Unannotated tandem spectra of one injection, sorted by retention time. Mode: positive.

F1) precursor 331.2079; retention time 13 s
105.0312 24
149.0589 100
150.0551 26
159.0432 19
169.9668 23
182.0218 24
183.0138 19
206.9646 18
208.8397 18
226.9951 21
236.9742 18
245.1059 24
255.0255 19
258.9318 18
279.2136 84
295.1962 38
296.1934 30
297.2232 49
307.2109 18
313.2245 30
314.2104 45
315.2368 83

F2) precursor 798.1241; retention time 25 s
160.0750 100
161.0777 10
177.1008 8
622.0303 20
623.0272 3

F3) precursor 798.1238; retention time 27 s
160.0752 100
161.0778 10
177.1016 7
622.0288 21
623.0308 3

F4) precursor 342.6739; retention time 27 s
86.0981 6
110.0737 15
111.0721 7
112.0882 4
143.1175 14
160.0759 100
161.0782 20
163.0746 5
166.0870 6
175.1184 35
176.1292 4
177.1017 8
190.0619 7
225.0964 5
235.0815 5
236.0667 5
236.1235 4
295.1604 6
312.1731 22
313.1803 6
322.1078 6
340.1268 8

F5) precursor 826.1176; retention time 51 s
146.0601 2
188.0694 31
189.0723 3
205.0969 10
622.0290 100
623.0319 12
624.0322 2

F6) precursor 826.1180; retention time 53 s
146.0599 3
188.0696 32
189.0730 3
205.0965 10
622.0283 100
623.0312 13
624.0341 2

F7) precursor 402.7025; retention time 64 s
105.0331 13
110.0704 57
119.0534 10
136.0735 36
159.0813 10
175.1176 72
176.1176 10
181.1078 18
183.1161 8
192.0973 13
193.0982 18
201.1221 25
220.9935 16
226.0021 10
229.1233 9
237.1214 44
253.0955 22
269.9789 12
271.1754 20
284.1083 8
288.2017 100
289.2068 12

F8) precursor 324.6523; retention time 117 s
91.0539 5
93.0452 5
110.0719 100
111.0757 5
136.0800 28
138.0616 5
150.0668 4
164.0820 4
181.1089 9
225.1001 4
228.1125 26
229.1232 6
236.0706 4
253.0925 25
271.1013 4
273.1350 17
274.1332 5
284.1033 12
285.1041 7
299.1119 5
301.1259 22
302.1283 4

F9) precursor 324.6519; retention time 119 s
83.0618 4
91.0556 6
110.0715 100
111.0741 4
119.0497 6
122.0687 4
136.0522 4
136.0750 27
146.0608 4
166.0589 7
174.0885 5
181.1066 11
225.0990 5
228.1143 23
229.1172 4
253.0919 15
271.1028 4
273.1349 10
284.1019 12
299.1140 12
301.1283 13
302.1331 6

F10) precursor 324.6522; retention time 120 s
91.0559 4
93.0449 5
95.0620 5
110.0714 100
111.0713 6
119.0501 5
136.0767 21
137.0763 5
138.0659 5
146.0594 6
164.0803 4
166.0595 11
174.0905 7
181.1069 9
228.1124 26
235.0838 5
253.0923 14
273.1344 12
284.1018 13
285.1049 4
299.1117 12
301.1292 19

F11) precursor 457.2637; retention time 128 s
115.0487 35
132.0761 50
143.1175 17
158.0924 41
171.1150 17
171.1467 35
175.1195 22
184.0708 25
199.1423 39
209.0532 23
215.1117 52
226.0823 48
242.1531 14
243.1093 100
270.1793 23
279.1460 25
280.1300 14
286.1500 34
303.1759 17
342.1748 15
357.1867 13
374.2131 66

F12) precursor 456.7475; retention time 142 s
145.0969 11
157.0968 100
158.0925 27
171.1104 23
172.1124 11
173.0929 17
175.1176 27
181.0958 23
183.1457 23
185.0900 69
186.0991 15
190.1197 13
199.1062 29
200.1100 17
252.1384 20
270.1141 13
298.1749 15
308.1636 18
312.1321 15
329.1571 22
417.2183 42
423.1989 15

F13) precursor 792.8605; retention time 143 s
126.0562 28
137.0721 13
138.0559 22
144.0633 32
157.0968 15
167.0325 19
186.0765 100
197.0425 24
198.0395 24
204.0855 94
215.0556 31
270.1374 17
290.0865 98
366.1402 20
456.7429 21
558.2841 61
558.7842 46
559.2839 38
559.7878 13
615.3188 26
729.4077 16
792.8629 16

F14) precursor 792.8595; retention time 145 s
126.0549 30
138.0543 26
144.0686 15
157.0959 19
167.0305 18
168.0660 17
179.0339 15
185.0908 22
186.0754 58
197.0443 23
204.0859 82
215.0544 23
290.0847 100
298.1729 19
366.1344 15
456.7479 17
457.2460 22
558.2879 84
558.7904 67
559.2940 14
615.3187 23
639.3152 33

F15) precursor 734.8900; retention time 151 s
130.0522 18
147.0764 15
208.1044 5
227.1015 9
244.1283 100
245.1272 16
301.0752 11
355.1603 4
372.1898 6
398.0002 4
399.1838 5
408.1867 4
414.7070 10
415.2243 4
450.2524 7
514.2755 4
514.7849 4
528.9866 5
601.3350 4
613.3322 4
629.5684 4
734.8893 34

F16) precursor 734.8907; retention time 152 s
80.9488 4
84.0834 4
147.0759 12
227.1005 4
244.1284 100
245.1269 12
246.1386 4
328.1606 5
365.6610 3
443.2263 3
450.2527 4
455.7348 4
457.2390 3
514.2750 3
542.2889 4
546.2668 3
623.0201 4
683.3133 5
700.3203 4
718.3370 3
726.3702 3
734.8955 13

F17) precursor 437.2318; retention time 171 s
110.0712 64
120.0806 52
129.1035 12
143.0791 17
165.0758 28
166.0846 25
190.0582 24
203.1145 13
207.0905 25
208.0837 12
218.0556 15
224.1144 23
224.1760 15
232.1276 12
234.0997 12
235.0802 100
252.1076 69
266.1574 27
267.1319 13
304.1330 14
346.1767 14
363.1760 19

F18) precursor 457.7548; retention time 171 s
101.0693 8
112.0882 14
129.0628 5
169.1069 8
183.1108 22
197.1035 14
214.1313 6
228.1365 19
229.1175 16
230.1177 8
282.1941 9
294.1423 5
299.2154 9
344.2448 6
353.2319 14
370.2590 16
421.1995 22
425.2114 22
442.1821 5
442.2421 100
443.2428 10
444.2429 5

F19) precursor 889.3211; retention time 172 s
187.0711 17
231.0598 10
246.1562 45
302.0950 19
346.0895 16
361.1773 12
394.1229 10
417.1254 46
418.1273 17
509.1509 10
552.1925 21
561.2994 19
580.1855 13
695.2120 22
824.2587 22
825.2663 11
849.3443 76
849.8445 55
850.3456 27
874.4266 100
875.4271 38
876.4288 13

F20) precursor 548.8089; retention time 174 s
127.0871 38
147.0769 27
155.0806 53
183.1488 100
185.1637 15
211.1426 48
240.0971 12
240.1698 24
268.1645 60
286.1512 14
308.1329 14
325.1636 13
339.2339 16
343.1736 13
353.2573 14
360.1989 32
463.7553 35
464.2549 21
464.7564 11
471.2310 23
488.2581 56
489.2485 25

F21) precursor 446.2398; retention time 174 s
110.0715 67
120.0815 9
129.1030 39
136.0755 39
137.0811 5
138.0639 5
212.1184 19
213.1206 6
226.1540 25
233.1633 8
234.1431 13
257.1391 74
258.1448 14
261.1591 8
285.1346 86
286.1359 14
331.1988 8
352.2095 6
380.2070 100
381.2083 16
398.2182 32
399.2169 7

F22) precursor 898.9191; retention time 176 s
129.1015 6
175.1194 4
189.0881 4
217.0805 15
231.0970 3
244.1284 7
300.1169 5
318.1270 7
346.1250 6
429.1624 5
445.2539 11
562.1989 7
618.3232 6
661.3260 8
675.8334 5
676.3314 3
690.2970 4
774.4145 6
790.8831 6
791.3815 5
889.9202 4
898.9184 100

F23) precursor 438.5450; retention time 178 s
86.0990 9
110.0714 100
111.0730 9
136.0764 9
143.1167 35
157.0610 6
180.0842 6
181.1102 6
187.1062 7
201.1205 7
235.0802 5
253.0902 18
277.1407 19
294.1669 12
334.1744 21
334.6703 9
340.1284 8
367.2223 11
391.6876 6
405.6779 9
435.2021 17
435.7007 7

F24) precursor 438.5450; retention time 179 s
93.0452 7
110.0710 100
111.0764 6
112.0871 8
136.0746 13
143.1168 46
201.1219 6
213.1336 8
225.0984 7
235.1169 5
253.0916 21
271.1053 6
277.1397 16
294.1661 9
322.1148 8
334.1744 22
348.1681 6
367.2225 11
384.1907 6
395.2143 6
405.6847 13
435.2064 9

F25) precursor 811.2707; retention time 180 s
136.0750 22
159.0748 17
187.0698 51
205.0806 96
229.1165 18
231.0609 17
296.1241 16
302.0974 18
314.1350 44
346.0867 22
383.1555 29
394.1219 17
401.1661 44
417.1241 49
509.1512 20
552.1927 17
580.1906 22
629.2783 59
630.2793 20
695.2168 30
718.3242 100
719.3275 36

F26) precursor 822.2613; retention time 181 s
136.0750 39
141.0644 27
159.0765 39
170.0457 28
187.0707 96
205.0806 100
229.1145 23
231.0601 26
302.0976 50
314.1335 31
316.1497 22
401.1690 25
417.1250 59
552.1972 24
580.1835 28
629.2759 53
695.2134 29
718.3269 86
719.3276 46
740.3071 39
782.2847 59
782.7880 37

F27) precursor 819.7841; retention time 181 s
136.0752 19
159.0772 24
187.0696 61
201.1219 18
203.0642 21
205.0812 69
229.1177 14
231.0603 19
302.0957 15
314.1341 27
383.1530 14
401.1664 24
417.1214 30
552.1937 23
580.1878 26
629.2769 28
695.2073 22
718.3246 100
719.3285 28
740.3118 29
782.2794 29
782.7772 20

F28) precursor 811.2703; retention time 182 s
136.0748 26
170.0424 20
173.1268 20
187.0685 64
199.1081 23
205.0805 95
229.1181 23
231.0586 22
279.0956 20
302.0989 24
314.1333 48
383.1560 36
401.1663 42
417.1263 51
509.1531 22
514.2517 23
552.1926 25
580.1881 20
629.2802 48
695.2181 45
718.3239 100
719.3268 42

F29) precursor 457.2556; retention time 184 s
86.0975 21
105.0657 44
112.0866 22
115.0874 25
126.0540 15
143.1172 18
164.0331 31
181.0594 46
183.1240 18
185.1017 24
197.1270 34
212.1413 15
214.1526 18
216.0964 100
225.1687 18
237.1339 72
239.1490 22
244.0896 20
254.1596 25
286.1370 30
333.1841 15
425.2127 26

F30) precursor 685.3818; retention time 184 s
105.0677 4
171.1116 4
214.1539 2
216.0959 23
217.0974 5
316.1683 5
327.2103 4
329.1819 4
333.1880 2
416.2610 3
455.7562 2
503.2910 11
504.3046 2
512.7809 3
521.3021 4
539.2896 2
593.3038 2
597.3395 4
622.0244 3
632.8533 3
641.8624 2
685.3800 100

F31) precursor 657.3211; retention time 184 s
110.0698 39
136.0795 13
143.1167 100
171.1155 18
216.0973 46
217.1049 14
242.1486 14
253.0915 27
312.1159 14
329.1808 22
435.1956 13
435.7003 18
520.2499 23
534.2546 13
534.7419 13
549.2757 12
558.2740 14
560.2949 15
572.2574 20
591.7535 14
648.3081 14
657.3143 67

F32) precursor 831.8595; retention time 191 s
173.0613 8
175.1135 9
189.0840 12
212.0623 9
217.0763 11
226.1222 10
231.1015 11
289.1469 11
340.1111 9
355.1624 9
432.9911 11
562.1998 9
585.1782 11
593.0063 9
599.7840 8
723.8172 13
735.3964 9
742.7614 8
780.3023 8
781.3265 9
811.2841 11
831.8581 100

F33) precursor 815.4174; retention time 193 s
104.0532 24
149.0739 29
175.1182 15
200.1390 16
228.1330 11
243.0779 18
257.1233 15
260.1057 88
261.1081 10
277.1317 11
339.1646 13
371.1379 12
388.1635 83
389.1667 17
389.2493 12
487.2322 26
598.3225 11
615.3452 100
616.3506 29
743.4034 28
744.4070 11
815.4144 26

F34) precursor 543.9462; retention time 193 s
101.0710 24
104.0532 30
149.0729 43
158.0929 28
173.1273 35
175.1183 82
183.1111 41
187.1431 35
199.1070 44
200.1382 35
215.1384 27
227.1012 53
257.1253 31
260.1057 96
271.1756 25
310.1389 25
328.1495 42
339.1656 27
388.1635 100
389.2484 51
487.2294 32
518.2936 49

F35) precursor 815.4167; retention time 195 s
104.0527 27
149.0741 37
175.1182 23
183.1110 12
200.1399 16
228.1331 17
243.0767 13
257.1229 28
260.1062 100
261.1112 14
371.1368 17
388.1645 69
389.1646 15
487.2327 23
598.3188 11
615.3461 85
616.2732 13
616.3481 27
743.4024 30
744.4061 13
813.4026 16
815.4171 15

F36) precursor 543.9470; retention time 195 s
104.0540 50
116.0712 22
149.0770 35
173.1258 35
175.1168 71
183.1118 22
187.1451 37
188.1118 17
199.1060 42
215.1378 32
227.1010 40
243.0802 19
260.1048 100
328.1492 42
338.1395 17
339.1632 21
371.1385 20
388.1597 60
389.1648 26
389.2524 34
468.2043 23
518.2961 32

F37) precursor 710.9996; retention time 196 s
169.0967 45
185.0932 23
213.0881 30
215.1036 78
240.1353 30
268.1633 24
276.1655 39
331.1249 29
334.1766 45
355.1574 100
440.2501 35
460.7039 40
461.1956 28
468.2469 31
492.2415 39
607.2594 22
668.3210 23
670.3022 28
687.3234 24
708.3131 34
709.3248 26
709.3890 37

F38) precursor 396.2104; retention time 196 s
84.0829 15
104.0536 14
114.0916 11
129.1019 97
133.0325 16
150.0581 19
153.1000 14
159.1118 100
160.1157 11
181.1328 25
183.1497 10
187.1069 14
200.1734 8
201.1043 29
210.1567 25
228.1701 13
256.1651 13
297.1950 9
325.2196 9
353.2206 10
378.1491 11
386.2784 12

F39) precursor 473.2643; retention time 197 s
103.0576 10
120.0803 100
121.0856 14
141.1009 11
157.1071 14
166.0853 36
196.1117 10
201.1222 15
225.1720 26
253.1643 12
270.1896 15
284.0879 10
341.2673 23
351.2509 9
369.2585 56
370.2667 14
386.2859 22
399.2368 11
420.2383 11
441.7792 13
442.2749 12
455.7809 11

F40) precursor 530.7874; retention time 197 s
105.0688 11
112.0851 18
126.0533 12
140.0760 14
155.0805 17
157.1067 14
165.0639 12
175.1178 55
209.1371 15
217.1303 20
254.1588 11
274.1574 12
305.1583 15
361.1867 14
389.1859 13
399.2017 13
402.2150 27
404.7176 15
458.2383 17
506.2772 16
522.2830 12
530.7861 100

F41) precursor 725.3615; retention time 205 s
135.0049 6
169.1321 6
171.1465 7
199.1449 7
201.1234 8
231.0986 8
268.1663 6
306.1620 16
427.1924 7
436.8558 7
456.2484 6
502.2689 6
506.1933 6
559.7973 7
603.3022 7
625.3009 7
626.3142 12
659.8286 18
660.3577 11
668.8206 6
716.3550 6
725.3609 100

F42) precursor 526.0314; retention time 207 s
104.0539 30
129.1017 49
175.1170 48
181.0962 29
183.1121 27
208.1065 25
210.1248 27
227.1013 39
229.1178 28
240.0965 29
242.1493 27
260.1057 100
268.1743 52
277.1259 36
310.1419 27
338.1819 25
340.1606 30
371.1387 32
388.1619 96
389.1620 27
487.2361 30
495.2948 29

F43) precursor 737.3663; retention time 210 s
101.0712 9
149.0742 10
199.1063 27
200.1381 10
227.1020 100
228.1055 12
233.1487 48
240.0937 9
260.1048 45
310.1387 9
328.1495 23
329.1543 13
356.1924 10
357.1787 11
388.1661 42
389.1662 10
441.2322 32
459.2453 93
460.2458 22
487.2256 12
616.2691 12
670.2874 10

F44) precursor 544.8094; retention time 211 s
142.1219 3
143.1191 3
157.0965 5
169.1336 4
175.1190 8
183.1485 8
185.0914 3
187.1430 100
188.1451 8
211.1443 4
215.1382 31
216.1391 4
219.0773 5
259.1393 9
268.1654 13
276.1660 4
280.1629 4
328.7067 4
353.2556 3
355.1981 5
429.2466 3
446.2713 10

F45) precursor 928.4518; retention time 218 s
136.0757 100
157.1301 19
181.0966 33
185.1268 38
272.1715 80
292.1295 94
329.1418 17
348.1914 32
363.1624 20
365.2184 19
400.2276 16
476.2478 28
547.2833 20
675.3542 39
676.3256 22
747.3688 17
790.3862 43
836.3919 18
861.4167 41
862.4262 21
894.4370 20
928.4510 34

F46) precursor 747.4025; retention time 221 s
129.1002 13
130.0513 12
147.0770 28
169.0975 17
183.1113 23
183.1473 18
200.1390 100
201.1349 11
211.1093 14
211.1436 31
216.1007 12
228.1322 80
229.1360 11
240.1332 25
260.1607 17
282.1442 14
282.1845 11
299.1709 60
300.1626 10
310.2130 14
344.1523 9
554.2806 21

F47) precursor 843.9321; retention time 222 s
132.1023 25
186.0867 88
201.1224 22
226.0811 25
227.0655 34
229.1199 21
244.0891 45
247.1292 52
315.1303 100
357.1788 25
358.1383 37
358.1637 33
376.1691 33
428.2142 29
472.2092 20
599.8093 50
627.3487 29
656.8495 23
728.3984 21
770.3642 22
841.4794 43
843.9307 36

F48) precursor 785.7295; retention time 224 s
129.1019 13
136.0742 20
169.0970 15
175.1183 14
199.1059 13
222.0945 22
227.1012 20
267.1145 100
268.1194 17
282.1804 11
293.1123 23
295.1095 43
355.1977 19
406.1991 14
424.1518 45
456.2435 11
581.2666 19
584.3024 12
608.2776 11
682.3161 17
769.3472 38
770.3458 11

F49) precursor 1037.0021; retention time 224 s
157.1316 19
185.1270 28
232.1408 26
242.1477 41
286.1401 10
327.2329 10
361.1811 22
399.2213 13
460.2510 15
470.2627 26
486.2171 10
561.3016 21
562.3050 14
599.3008 11
644.3244 11
672.2857 11
674.3729 13
757.3850 14
767.3579 13
785.3683 39
786.3640 18
1037.0017 100

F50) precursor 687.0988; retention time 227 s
104.0520 12
129.1030 11
136.0752 31
141.1045 10
169.0969 26
199.1061 23
215.1372 34
222.0915 32
227.1004 16
240.1322 16
265.1153 24
267.1150 100
268.1174 17
282.1770 19
283.1612 14
293.1141 28
295.1071 25
355.1982 27
406.1936 13
424.1526 26
425.1519 11
565.3129 16

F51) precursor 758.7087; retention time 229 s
105.0668 19
129.1027 8
141.0992 7
181.0615 19
188.1027 10
199.0707 16
216.0975 100
227.1021 11
241.0805 8
242.1488 19
258.1085 13
296.1557 7
311.1309 8
315.1805 9
324.1565 14
329.1808 27
333.0638 14
355.0415 11
371.1906 13
565.2560 11
638.3329 8
647.3344 7

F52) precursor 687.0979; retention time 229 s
104.0533 17
129.0983 30
136.0747 33
141.1037 13
169.0943 22
185.1282 11
199.1088 13
215.1368 21
222.0952 29
227.1042 8
240.1322 11
243.1331 12
265.1175 11
267.1142 100
268.1126 12
283.1619 14
293.1142 19
295.1087 26
333.0606 14
355.2014 12
424.1500 8
565.3199 12

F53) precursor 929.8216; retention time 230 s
272.1712 68
299.2160 20
327.2132 100
328.2152 21
333.0621 13
371.2389 42
457.1930 13
511.2601 33
511.7648 13
541.3456 24
546.7781 13
611.2985 16
611.7972 14
612.3175 11
619.8409 31
620.3418 31
660.8397 17
661.3378 13
669.4070 14
718.3491 24
774.8927 10
775.3971 17

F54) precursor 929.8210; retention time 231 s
215.1408 18
272.1696 63
327.2126 100
328.2137 40
371.2381 32
457.1908 35
500.3080 91
511.2597 35
511.7668 38
541.3462 29
547.2733 24
587.3358 28
611.2964 37
611.8035 29
619.8360 51
620.3372 43
669.3949 28
700.3670 21
718.3530 35
718.8573 27
774.8893 18
813.4589 45

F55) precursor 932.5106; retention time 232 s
187.1434 15
211.1452 14
215.1369 28
216.0983 25
268.1636 21
272.1697 15
327.2116 19
353.2556 21
355.1955 17
381.2492 24
468.2828 17
500.3073 100
501.3114 21
587.3408 29
657.3190 15
682.3554 16
700.3663 21
813.4539 40
814.4576 17
929.9594 13
930.4597 14
932.5124 76

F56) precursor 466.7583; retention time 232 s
86.0956 18
116.0728 8
120.0638 26
143.1174 18
157.0975 9
171.1112 9
181.0958 8
183.1489 45
185.0917 11
187.1422 100
188.1464 12
211.1435 21
215.1378 41
219.0780 18
227.1395 9
233.1433 12
263.1378 9
268.1641 29
272.1554 10
336.1848 9
355.2003 11
369.2110 14

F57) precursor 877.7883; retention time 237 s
143.1158 17
171.1107 25
175.1183 26
201.0872 16
201.1249 19
211.1417 20
272.1698 100
273.1744 19
283.1384 18
309.1501 17
310.1386 24
328.1519 23
371.2372 44
372.2556 18
383.6683 17
448.1970 16
457.1945 33
541.3454 40
619.8443 24
620.3394 45
669.3998 40
695.3140 21

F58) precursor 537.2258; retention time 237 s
110.0713 21
135.0792 52
136.0749 49
145.0581 7
162.0278 6
173.0951 34
174.0987 6
175.1099 10
177.0323 10
177.0883 6
205.0709 6
209.1162 100
210.1175 21
218.0443 9
223.1530 6
237.1334 13
270.1591 6
342.1434 9
359.1671 19
404.7090 14
447.2297 9
530.2594 7

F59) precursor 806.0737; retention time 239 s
187.1427 60
197.1259 12
212.1006 28
213.0897 12
215.1380 74
242.1112 10
325.1781 9
344.1812 100
345.1862 20
426.1594 12
429.2693 11
444.1730 74
445.1812 10
457.2619 28
546.7697 50
547.2672 31
561.3342 10
655.2708 41
708.4088 16
709.4053 14
768.3531 34
769.3614 15

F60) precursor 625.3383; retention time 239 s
331.9535 2
393.9698 3
413.9762 2
455.9864 3
475.9922 5
477.9881 7
540.0044 13
541.0079 4
558.0155 5
622.0291 100
623.0318 34

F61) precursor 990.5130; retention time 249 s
129.1006 27
169.0993 20
187.1051 16
215.1001 47
276.1662 13
283.1391 100
324.2317 13
383.1973 23
411.1989 58
412.2004 14
610.3193 18
738.3808 24
760.3918 14
865.9680 14
875.3967 13
904.4532 16
908.7148 51
908.9644 49
909.2148 24
909.4721 18
936.9639 14
990.5071 23

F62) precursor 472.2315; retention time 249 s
158.0556 2
182.0954 13
183.1016 100
184.1033 17
240.1207 3
281.0072 2
299.0538 6
343.1144 2

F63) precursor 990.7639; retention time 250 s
110.0694 22
169.0951 22
169.1304 22
211.1433 30
215.1015 77
282.1825 24
283.1373 55
284.1361 18
314.1446 19
328.1838 47
411.1998 100
441.2383 21
610.3138 19
613.3036 17
738.3895 33
760.8979 19
908.7133 27
908.9641 59
909.2154 59
909.4745 29
936.9889 23
990.7671 21

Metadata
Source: Mus musculus
Acquired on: impact
Extract: methanol-water (1:1)
Material: caecum tissue
Health: colorectal cancer
Method: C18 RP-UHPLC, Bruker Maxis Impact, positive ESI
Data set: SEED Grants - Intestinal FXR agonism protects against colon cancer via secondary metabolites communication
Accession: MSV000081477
